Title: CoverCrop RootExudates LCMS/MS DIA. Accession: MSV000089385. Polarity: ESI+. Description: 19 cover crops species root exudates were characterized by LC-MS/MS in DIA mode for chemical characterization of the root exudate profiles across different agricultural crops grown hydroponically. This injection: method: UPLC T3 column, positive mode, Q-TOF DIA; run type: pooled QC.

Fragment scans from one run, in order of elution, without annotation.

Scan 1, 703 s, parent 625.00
productMz 98.962; y 46
productMz 100.076; y 71
productMz 100.957; y 16
productMz 124.087; y 47
productMz 133.086; y 14
productMz 201.046; y 100
productMz 229.142; y 17
productMz 279.094; y 98
productMz 280.099; y 14
productMz 301.077; y 26
productMz 319.225; y 14
productMz 399.308; y 22
productMz 413.324; y 41
productMz 429.318; y 17
productMz 443.336; y 50
productMz 457.350; y 45
productMz 476.352; y 26
productMz 479.264; y 20
productMz 487.361; y 33
productMz 501.376; y 26
productMz 531.389; y 20
productMz 545.401; y 14

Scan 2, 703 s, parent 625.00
productMz 95.087; y 12
productMz 98.962; y 39
productMz 100.075; y 57
productMz 100.958; y 13
productMz 124.087; y 40
productMz 201.048; y 91
productMz 229.141; y 13
productMz 279.094; y 100
productMz 280.099; y 13
productMz 301.076; y 22
productMz 369.300; y 17
productMz 399.309; y 24
productMz 413.324; y 35
productMz 429.318; y 14
productMz 443.334; y 40
productMz 457.349; y 43
productMz 473.346; y 15
productMz 476.351; y 29
productMz 479.262; y 17
productMz 487.363; y 32
productMz 501.379; y 21
productMz 531.392; y 17

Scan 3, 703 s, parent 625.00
productMz 91.055; y 15
productMz 98.962; y 41
productMz 100.076; y 70
productMz 100.958; y 15
productMz 124.088; y 49
productMz 133.088; y 18
productMz 201.047; y 95
productMz 229.140; y 16
productMz 279.094; y 100
productMz 280.098; y 16
productMz 301.077; y 32
productMz 399.309; y 25
productMz 413.324; y 39
productMz 429.320; y 18
productMz 443.335; y 44
productMz 457.350; y 50
productMz 476.351; y 44
productMz 479.264; y 20
productMz 487.362; y 36
productMz 501.378; y 29
productMz 531.389; y 16
productMz 545.401; y 16

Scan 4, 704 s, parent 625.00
productMz 98.962; y 40
productMz 100.076; y 59
productMz 124.086; y 33
productMz 124.092; y 13
productMz 201.046; y 87
productMz 229.141; y 18
productMz 279.094; y 100
productMz 280.098; y 16
productMz 301.076; y 28
productMz 319.224; y 12
productMz 399.308; y 26
productMz 413.324; y 35
productMz 429.318; y 14
productMz 443.334; y 37
productMz 457.350; y 41
productMz 476.350; y 41
productMz 479.266; y 16
productMz 487.363; y 32
productMz 501.374; y 24
productMz 531.389; y 18
productMz 545.404; y 13
productMz 576.388; y 12

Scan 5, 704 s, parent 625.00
productMz 91.055; y 14
productMz 98.962; y 43
productMz 100.076; y 69
productMz 100.958; y 17
productMz 124.087; y 41
productMz 201.047; y 97
productMz 229.143; y 18
productMz 279.094; y 100
productMz 280.098; y 15
productMz 301.077; y 26
productMz 369.298; y 18
productMz 399.308; y 30
productMz 413.324; y 45
productMz 429.317; y 16
productMz 443.336; y 50
productMz 457.350; y 50
productMz 476.350; y 48
productMz 479.264; y 23
productMz 487.361; y 32
productMz 501.379; y 24
productMz 531.387; y 16
productMz 545.405; y 15

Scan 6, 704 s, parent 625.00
productMz 98.962; y 38
productMz 100.076; y 54
productMz 100.958; y 16
productMz 124.087; y 36
productMz 201.046; y 86
productMz 229.142; y 22
productMz 279.094; y 100
productMz 280.099; y 18
productMz 301.076; y 28
productMz 319.227; y 14
productMz 399.308; y 25
productMz 413.324; y 32
productMz 429.322; y 14
productMz 443.335; y 42
productMz 457.350; y 41
productMz 476.351; y 41
productMz 479.262; y 17
productMz 487.362; y 26
productMz 501.378; y 21
productMz 531.388; y 16
productMz 545.403; y 13
productMz 554.374; y 13

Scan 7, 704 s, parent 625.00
productMz 98.962; y 42
productMz 100.076; y 62
productMz 124.087; y 41
productMz 201.047; y 91
productMz 229.141; y 20
productMz 279.094; y 100
productMz 280.098; y 17
productMz 301.075; y 30
productMz 319.226; y 14
productMz 369.300; y 18
productMz 399.308; y 26
productMz 413.326; y 35
productMz 429.322; y 15
productMz 443.335; y 48
productMz 457.350; y 45
productMz 476.351; y 40
productMz 479.262; y 17
productMz 487.359; y 31
productMz 501.376; y 25
productMz 531.385; y 16
productMz 545.398; y 14
productMz 564.330; y 17

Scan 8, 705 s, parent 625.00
productMz 98.962; y 40
productMz 100.076; y 66
productMz 124.088; y 46
productMz 201.047; y 84
productMz 229.144; y 17
productMz 279.094; y 100
productMz 301.076; y 29
productMz 369.298; y 14
productMz 399.308; y 30
productMz 413.325; y 34
productMz 427.210; y 15
productMz 429.320; y 15
productMz 443.335; y 48
productMz 457.350; y 46
productMz 476.350; y 31
productMz 479.263; y 19
productMz 487.361; y 36
productMz 501.375; y 21
productMz 531.389; y 13
productMz 554.371; y 18
productMz 564.333; y 20
productMz 576.383; y 15

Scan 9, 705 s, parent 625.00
productMz 69.995; y 16
productMz 98.962; y 48
productMz 100.076; y 67
productMz 124.088; y 40
productMz 201.047; y 98
productMz 229.141; y 18
productMz 279.094; y 100
productMz 284.295; y 22
productMz 301.076; y 26
productMz 369.299; y 19
productMz 399.309; y 32
productMz 413.323; y 31
productMz 429.320; y 18
productMz 443.335; y 47
productMz 457.349; y 40
productMz 476.351; y 26
productMz 479.263; y 17
productMz 487.361; y 26
productMz 501.378; y 24
productMz 531.384; y 17
productMz 554.369; y 22
productMz 564.334; y 19

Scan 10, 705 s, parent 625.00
productMz 98.962; y 46
productMz 100.076; y 73
productMz 124.088; y 49
productMz 201.047; y 100
productMz 229.141; y 18
productMz 279.093; y 84
productMz 284.295; y 50
productMz 301.076; y 25
productMz 319.226; y 17
productMz 360.326; y 21
productMz 399.308; y 29
productMz 406.328; y 26
productMz 413.323; y 33
productMz 443.334; y 44
productMz 457.350; y 42
productMz 479.266; y 18
productMz 487.360; y 33
productMz 501.378; y 23
productMz 531.388; y 20
productMz 554.372; y 22
productMz 564.334; y 26
productMz 564.836; y 17

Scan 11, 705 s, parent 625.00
productMz 98.962; y 46
productMz 100.076; y 65
productMz 124.087; y 37
productMz 124.966; y 14
productMz 201.047; y 90
productMz 279.094; y 87
productMz 283.208; y 16
productMz 284.296; y 100
productMz 301.075; y 19
productMz 360.326; y 18
productMz 399.308; y 25
productMz 406.330; y 27
productMz 413.326; y 32
productMz 443.336; y 44
productMz 457.351; y 39
productMz 487.362; y 24
productMz 501.375; y 20
productMz 531.387; y 17
productMz 554.368; y 26
productMz 554.873; y 15
productMz 564.333; y 26
productMz 564.838; y 17

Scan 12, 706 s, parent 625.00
productMz 98.962; y 23
productMz 100.076; y 37
productMz 124.087; y 21
productMz 201.047; y 48
productMz 229.141; y 10
productMz 279.094; y 49
productMz 283.207; y 9
productMz 284.295; y 100
productMz 285.298; y 13
productMz 301.076; y 13
productMz 360.325; y 12
productMz 399.310; y 15
productMz 406.327; y 15
productMz 413.323; y 19
productMz 443.335; y 22
productMz 457.351; y 22
productMz 473.346; y 9
productMz 487.360; y 15
productMz 501.377; y 12
productMz 554.370; y 13
productMz 554.877; y 11
productMz 564.332; y 12

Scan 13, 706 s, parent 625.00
productMz 98.962; y 16
productMz 100.076; y 23
productMz 124.088; y 15
productMz 201.046; y 33
productMz 229.141; y 7
productMz 279.093; y 38
productMz 283.205; y 10
productMz 284.295; y 100
productMz 285.300; y 16
productMz 301.075; y 9
productMz 360.325; y 9
productMz 399.308; y 9
productMz 406.330; y 10
productMz 413.323; y 12
productMz 443.335; y 17
productMz 457.351; y 15
productMz 479.264; y 6
productMz 487.361; y 11
productMz 501.375; y 6
productMz 554.370; y 11
productMz 564.328; y 8
productMz 564.833; y 6

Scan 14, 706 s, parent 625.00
productMz 98.962; y 12
productMz 100.076; y 17
productMz 124.087; y 12
productMz 201.046; y 25
productMz 250.179; y 5
productMz 279.094; y 27
productMz 283.206; y 9
productMz 284.296; y 100
productMz 285.299; y 18
productMz 301.076; y 7
productMz 399.309; y 7
productMz 406.331; y 7
productMz 413.323; y 9
productMz 443.335; y 11
productMz 457.349; y 13
productMz 479.263; y 5
productMz 487.363; y 9
productMz 501.377; y 7
productMz 554.371; y 10
productMz 554.872; y 5
productMz 564.334; y 9
productMz 564.834; y 5

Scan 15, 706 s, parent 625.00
productMz 98.962; y 10
productMz 100.076; y 17
productMz 124.087; y 9
productMz 201.047; y 21
productMz 250.178; y 4
productMz 279.094; y 22
productMz 283.208; y 9
productMz 284.295; y 100
productMz 285.299; y 19
productMz 301.077; y 7
productMz 360.325; y 5
productMz 399.309; y 7
productMz 406.330; y 7
productMz 413.324; y 7
productMz 443.335; y 10
productMz 457.352; y 10
productMz 487.362; y 7
productMz 501.377; y 6
productMz 554.371; y 10
productMz 554.875; y 6
productMz 564.333; y 9
productMz 564.833; y 5

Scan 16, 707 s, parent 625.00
productMz 98.962; y 10
productMz 100.076; y 17
productMz 124.087; y 11
productMz 201.047; y 21
productMz 279.094; y 25
productMz 283.206; y 9
productMz 284.295; y 100
productMz 285.299; y 18
productMz 301.076; y 7
productMz 360.325; y 5
productMz 399.310; y 7
productMz 406.331; y 8
productMz 413.324; y 9
productMz 443.334; y 10
productMz 457.351; y 9
productMz 487.361; y 7
productMz 501.378; y 6
productMz 531.390; y 4
productMz 554.372; y 11
productMz 554.873; y 6
productMz 564.333; y 10
productMz 564.836; y 6

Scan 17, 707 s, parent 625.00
productMz 98.962; y 11
productMz 100.076; y 17
productMz 124.087; y 11
productMz 201.046; y 28
productMz 279.094; y 28
productMz 280.098; y 6
productMz 283.206; y 8
productMz 284.296; y 100
productMz 285.299; y 16
productMz 301.075; y 8
productMz 360.325; y 7
productMz 399.307; y 6
productMz 406.330; y 9
productMz 413.326; y 9
productMz 443.334; y 12
productMz 457.350; y 11
productMz 487.363; y 10
productMz 501.378; y 6
productMz 554.370; y 15
productMz 554.873; y 8
productMz 564.333; y 11
productMz 564.834; y 6

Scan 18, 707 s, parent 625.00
productMz 98.963; y 17
productMz 100.076; y 25
productMz 124.087; y 18
productMz 201.047; y 35
productMz 229.141; y 7
productMz 279.094; y 39
productMz 283.206; y 9
productMz 284.295; y 100
productMz 285.298; y 17
productMz 301.075; y 9
productMz 360.324; y 11
productMz 399.310; y 12
productMz 406.330; y 15
productMz 413.325; y 12
productMz 443.334; y 17
productMz 457.351; y 17
productMz 487.361; y 12
productMz 501.378; y 9
productMz 554.371; y 21
productMz 554.873; y 10
productMz 564.332; y 14
productMz 564.837; y 10

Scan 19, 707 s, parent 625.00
productMz 98.962; y 25
productMz 100.076; y 38
productMz 124.088; y 24
productMz 201.047; y 46
productMz 279.094; y 57
productMz 283.206; y 10
productMz 284.295; y 100
productMz 285.298; y 13
productMz 301.076; y 17
productMz 360.326; y 14
productMz 399.309; y 15
productMz 406.331; y 21
productMz 413.324; y 16
productMz 443.335; y 25
productMz 457.349; y 20
productMz 487.363; y 20
productMz 501.378; y 11
productMz 531.388; y 10
productMz 554.371; y 30
productMz 554.875; y 17
productMz 564.334; y 20
productMz 564.835; y 12

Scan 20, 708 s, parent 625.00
productMz 98.962; y 38
productMz 100.076; y 61
productMz 124.088; y 42
productMz 201.047; y 86
productMz 229.143; y 20
productMz 279.094; y 92
productMz 284.295; y 100
productMz 301.076; y 26
productMz 360.323; y 22
productMz 399.309; y 27
productMz 406.330; y 27
productMz 413.324; y 32
productMz 443.334; y 43
productMz 457.350; y 36
productMz 487.362; y 29
productMz 501.378; y 23
productMz 531.387; y 17
productMz 554.370; y 66
productMz 554.874; y 32
productMz 564.332; y 38
productMz 564.834; y 20
productMz 573.473; y 25

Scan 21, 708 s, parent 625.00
productMz 98.962; y 38
productMz 100.076; y 67
productMz 124.088; y 47
productMz 201.047; y 100
productMz 229.142; y 22
productMz 279.094; y 98
productMz 284.296; y 56
productMz 301.076; y 28
productMz 399.309; y 30
productMz 406.331; y 30
productMz 413.325; y 33
productMz 443.335; y 52
productMz 457.352; y 39
productMz 487.363; y 30
productMz 501.379; y 22
productMz 554.373; y 58
productMz 554.875; y 36
productMz 555.376; y 19
productMz 564.333; y 34
productMz 564.830; y 19
productMz 573.473; y 68
productMz 574.475; y 20

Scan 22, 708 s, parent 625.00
productMz 98.961; y 33
productMz 100.076; y 55
productMz 124.088; y 38
productMz 201.047; y 82
productMz 229.141; y 14
productMz 279.094; y 79
productMz 284.295; y 22
productMz 301.077; y 24
productMz 399.309; y 21
productMz 406.332; y 16
productMz 413.324; y 25
productMz 443.336; y 34
productMz 457.350; y 35
productMz 487.360; y 20
productMz 501.377; y 20
productMz 545.401; y 14
productMz 554.372; y 50
productMz 554.872; y 27
productMz 564.332; y 24
productMz 564.834; y 16
productMz 573.473; y 100
productMz 574.476; y 30

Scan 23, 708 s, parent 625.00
productMz 98.962; y 22
productMz 100.076; y 30
productMz 124.087; y 23
productMz 201.046; y 45
productMz 228.233; y 10
productMz 229.141; y 10
productMz 236.139; y 11
productMz 279.094; y 60
productMz 301.076; y 17
productMz 399.310; y 15
productMz 413.326; y 16
productMz 443.334; y 27
productMz 457.349; y 22
productMz 487.362; y 16
productMz 501.375; y 11
productMz 531.388; y 10
productMz 554.370; y 37
productMz 554.872; y 17
productMz 564.334; y 18
productMz 564.835; y 10
productMz 573.471; y 100
productMz 574.475; y 32

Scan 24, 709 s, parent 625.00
productMz 58.029; y 18
productMz 58.066; y 10
productMz 69.994; y 19
productMz 81.072; y 10
productMz 98.962; y 32
productMz 100.076; y 51
productMz 100.958; y 13
productMz 124.087; y 19
productMz 201.047; y 35
productMz 228.233; y 15
productMz 279.094; y 35
productMz 301.078; y 12
productMz 399.309; y 11
productMz 413.324; y 12
productMz 443.334; y 18
productMz 457.354; y 18
productMz 554.374; y 30
productMz 554.872; y 15
productMz 555.374; y 11
productMz 564.333; y 11
productMz 573.473; y 100
productMz 574.476; y 27

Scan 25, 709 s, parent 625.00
productMz 98.962; y 14
productMz 100.076; y 25
productMz 124.087; y 16
productMz 201.047; y 40
productMz 228.233; y 16
productMz 229.143; y 9
productMz 236.138; y 9
productMz 279.094; y 42
productMz 301.077; y 12
productMz 310.311; y 8
productMz 399.310; y 11
productMz 413.325; y 12
productMz 429.319; y 7
productMz 443.336; y 19
productMz 457.350; y 16
productMz 487.361; y 13
productMz 501.375; y 7
productMz 554.370; y 26
productMz 554.873; y 15
productMz 564.333; y 9
productMz 573.471; y 100
productMz 574.474; y 30

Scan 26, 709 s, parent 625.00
productMz 98.962; y 16
productMz 100.076; y 31
productMz 124.086; y 17
productMz 201.046; y 41
productMz 228.233; y 23
productMz 236.137; y 8
productMz 279.093; y 46
productMz 283.265; y 8
productMz 301.076; y 14
productMz 310.311; y 12
productMz 399.309; y 10
productMz 413.322; y 12
productMz 443.335; y 19
productMz 457.350; y 17
productMz 487.361; y 14
productMz 501.377; y 10
productMz 554.370; y 29
productMz 554.874; y 18
productMz 555.369; y 8
productMz 564.330; y 9
productMz 573.472; y 100
productMz 574.475; y 34

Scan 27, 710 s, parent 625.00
productMz 98.962; y 24
productMz 100.076; y 35
productMz 124.087; y 26
productMz 201.047; y 53
productMz 228.233; y 25
productMz 229.141; y 11
productMz 279.094; y 55
productMz 283.264; y 11
productMz 301.075; y 15
productMz 310.311; y 14
productMz 399.309; y 14
productMz 413.325; y 17
productMz 443.334; y 25
productMz 455.335; y 9
productMz 457.350; y 24
productMz 487.363; y 18
productMz 501.376; y 9
productMz 554.369; y 41
productMz 554.870; y 18
productMz 564.334; y 11
productMz 573.472; y 100
productMz 574.475; y 31

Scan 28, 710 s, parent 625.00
productMz 98.962; y 31
productMz 100.076; y 57
productMz 124.087; y 32
productMz 201.047; y 80
productMz 228.233; y 30
productMz 229.142; y 19
productMz 279.093; y 79
productMz 283.264; y 17
productMz 301.075; y 21
productMz 399.309; y 19
productMz 411.312; y 15
productMz 413.325; y 28
productMz 443.334; y 38
productMz 455.336; y 17
productMz 457.350; y 31
productMz 487.361; y 27
productMz 501.378; y 18
productMz 554.371; y 53
productMz 554.872; y 32
productMz 555.367; y 16
productMz 573.472; y 100
productMz 574.477; y 30

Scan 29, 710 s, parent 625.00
productMz 98.961; y 36
productMz 100.076; y 60
productMz 124.087; y 38
productMz 133.086; y 15
productMz 201.047; y 89
productMz 228.233; y 24
productMz 279.094; y 100
productMz 280.099; y 19
productMz 301.077; y 30
productMz 399.309; y 23
productMz 413.326; y 24
productMz 443.334; y 39
productMz 455.334; y 19
productMz 457.350; y 41
productMz 487.360; y 27
productMz 499.362; y 18
productMz 501.379; y 19
productMz 531.388; y 17
productMz 554.372; y 69
productMz 554.870; y 35
productMz 555.367; y 19
productMz 573.472; y 56

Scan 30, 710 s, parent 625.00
productMz 98.961; y 42
productMz 100.076; y 75
productMz 124.087; y 51
productMz 201.047; y 100
productMz 279.093; y 100
productMz 283.265; y 17
productMz 301.076; y 30
productMz 399.310; y 30
productMz 413.325; y 37
productMz 429.319; y 19
productMz 443.335; y 56
productMz 455.335; y 21
productMz 457.350; y 47
productMz 487.360; y 30
productMz 499.362; y 27
productMz 501.374; y 26
productMz 531.390; y 19
productMz 554.371; y 76
productMz 554.873; y 47
productMz 555.370; y 30
productMz 559.135; y 19
productMz 573.472; y 38
